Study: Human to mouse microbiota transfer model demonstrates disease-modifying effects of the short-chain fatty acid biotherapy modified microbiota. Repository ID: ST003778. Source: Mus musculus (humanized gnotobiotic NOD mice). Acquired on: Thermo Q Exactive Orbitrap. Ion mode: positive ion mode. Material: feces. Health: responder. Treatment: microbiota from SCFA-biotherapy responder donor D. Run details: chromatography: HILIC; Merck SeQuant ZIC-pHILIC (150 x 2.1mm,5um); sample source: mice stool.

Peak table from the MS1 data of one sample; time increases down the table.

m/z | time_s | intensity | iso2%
279.1195 | 830 | 1.1e6 | -
356.1818 | 831 | 1.6e6 | -
476.2362 | 831 | 1.4e6 | -
188.0672 | 831 | 1.2e6 | -
130.0978 | 832 | 4.7e6 | -
187.1082 | 832 | 3.3e6 | -
283.1652 | 832 | 1.2e6 | -
308.1539 | 832 | 9.8e5 | -
244.1296 | 833 | 1.4e6 | -
309.1814 | 834 | 3.2e6 | -
178.1079 | 834 | 2.4e6 | -
230.1138 | 834 | 1.6e6 | -
329.1319 | 834 | 9.8e5 | -
272.0759 | 834 | 9.7e5 | -
252.0977 | 834 | 9.6e5 | -
322.1761 | 835 | 2.3e6 | -
407.1981 | 835 | 1.0e6 | -
313.1763 | 835 | 3.2e6 | -
206.0485 | 835 | 1.8e6 | -
243.0439 | 835 | 1.7e6 | -
452.2008 | 835 | 1.4e6 | -
318.1781 | 835 | 1.4e6 | -
351.2287 | 835 | 1.2e6 | -
148.0972 | 836 | 3.6e6 | -
173.0926 | 836 | 1.5e6 | -
312.1554 | 836 | 1.2e6 | -
226.1192 | 836 | 1.1e6 | -
368.1550 | 836 | 9.8e5 | -
300.1923 | 837 | 4.1e6 | -
373.1728 | 837 | 2.9e6 | -
288.1068 | 837 | 2.9e6 | -
306.1178 | 839 | 3.2e6 | -
226.0824 | 839 | 2.2e6 | -
191.1033 | 839 | 2.0e6 | -
370.1361 | 839 | 1.7e6 | -
428.1981 | 839 | 1.2e6 | -
301.1517 | 840 | 4.6e6 | -
285.1441 | 840 | 2.6e6 | -
277.1040 | 840 | 1.9e6 | -
162.1130 | 840 | 1.4e6 | -
